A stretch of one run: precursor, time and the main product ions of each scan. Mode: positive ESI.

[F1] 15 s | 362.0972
85.0288;3
97.0288;2
127.0389;11
145.0486;7
155.0272;2
158.9968;4
161.0295;2
170.9961;3
177.0065;4
185.0414;25
189.0074;4
191.0396;9
200.0438;6
201.0063;3
203.0524;100
204.0560;4
219.0170;6
237.0272;2
261.0284;6
279.0389;9
347.0952;2

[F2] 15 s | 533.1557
85.0303;4
127.0394;12
145.0490;9
146.0230;4
155.0279;10
170.0334;4
182.0333;18
191.0395;85
200.0435;73
201.0450;8
209.0494;32
219.0197;12
249.0323;5
261.0274;20
263.0594;17
272.0642;50
273.0700;5
279.0389;25
281.0699;100
282.0734;7
291.0409;8
309.0520;6
321.0486;15
351.0607;7
362.0972;25
381.0691;5
399.0795;10
441.0922;7

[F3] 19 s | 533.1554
85.0319;8
127.0389;19
145.0488;8
149.0277;6
152.0235;6
155.0287;8
170.0310;8
182.0336;28
191.0385;77
200.0449;100
201.0413;7
202.0400;7
209.0475;28
219.0166;14
261.0273;19
263.0591;17
272.0659;56
279.0381;46
281.0710;100
282.0739;6
291.0384;7
309.0489;8
321.0503;19
351.0674;6
362.0944;21
381.0695;7
399.0795;16
441.0978;6

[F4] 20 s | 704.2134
145.0503;5
163.0594;4
185.0430;3
191.0407;3
200.0427;5
203.0499;6
272.0642;3
281.0701;17
362.0968;16
365.1052;100
366.1085;9

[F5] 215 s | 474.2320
81.0714;5
89.0600;5
123.1155;15
159.0622;12
160.0717;7
176.0900;6
216.1237;100
217.1243;6
474.2339;14

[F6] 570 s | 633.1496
73.0461;2
223.0627;6
224.0650;3
225.0539;6
226.0461;3
281.0482;2
283.0482;3
285.0107;4
286.0108;5
299.0599;4
300.0678;3
301.0615;6
355.0686;10
356.0683;4
357.0683;17
358.0682;7
359.0611;4
360.0292;3
373.0981;4
375.0806;3
430.1001;2
633.1501;100

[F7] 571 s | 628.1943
73.0484;7
91.0589;6
149.0444;4
167.0589;7
223.0637;62
224.0632;11
225.0435;23
267.0001;9
281.0483;12
285.0098;46
286.0078;8
297.0801;6
298.0811;6
299.0606;53
300.0598;15
301.0635;6
355.0704;100
356.0686;32
357.0674;19
359.0300;23
360.0203;8
361.0252;10
371.1011;24
372.1056;10
373.0846;4
429.0856;11
430.0936;5
625.0395;7

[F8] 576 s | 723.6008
579.5255;6
601.5222;5
623.5036;4
624.5093;7
721.4854;9
723.6014;100

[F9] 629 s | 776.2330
184.0732;10
223.0634;25
225.0410;12
239.0963;6
281.0475;11
285.0089;24
297.0837;10
299.0586;42
300.0621;15
301.0634;5
341.0293;8
355.0697;100
356.0674;33
357.0655;17
358.0648;5
359.0284;32
360.0289;15
361.0325;8
362.0279;5
371.1004;25
372.1031;6
373.0882;7
415.0424;7
429.0878;22
430.0924;8
431.0825;7
445.1185;5
503.1120;7

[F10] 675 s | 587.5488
123.0420;4
203.0530;4
421.2315;4
585.4283;4
587.5480;100

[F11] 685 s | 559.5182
195.1071;5
559.5167;100

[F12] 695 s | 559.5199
365.1033;5
557.5029;18
559.5184;100

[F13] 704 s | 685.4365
683.4289;3
685.4379;100

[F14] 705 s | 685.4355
685.4365;100

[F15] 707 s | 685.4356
685.4362;100

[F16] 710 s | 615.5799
615.4572;2
615.5796;100

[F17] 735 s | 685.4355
683.4591;5
685.4382;100

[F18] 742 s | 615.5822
559.5161;3
613.5555;3
615.5806;100

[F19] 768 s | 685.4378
683.4431;4
685.4360;100

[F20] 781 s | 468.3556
81.0710;5
91.0549;6
93.0703;4
95.0854;4
109.1005;6
135.1138;8
149.1308;6
313.2090;5
317.1802;18
317.2428;5
319.1927;29
320.1929;6
321.2091;13
331.2164;23
332.2193;4
335.1902;37
336.1921;9
337.2039;91
338.2092;17
339.2212;100
340.2223;15
341.1968;5
353.1965;23
354.2019;4
355.2161;9
357.2331;14
358.2335;4
466.5399;5

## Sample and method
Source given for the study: food fermentation metagenome
Acquired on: maXis
Preparation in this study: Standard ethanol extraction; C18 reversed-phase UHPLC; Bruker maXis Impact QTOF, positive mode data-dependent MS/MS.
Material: tequila Corazon de Agave
Extract: ethanol
Method: C18 UHPLC, positive mode, maXis Impact
Beverage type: agave sap
Study: GFOP - Food - Beverage - plate28 beverage
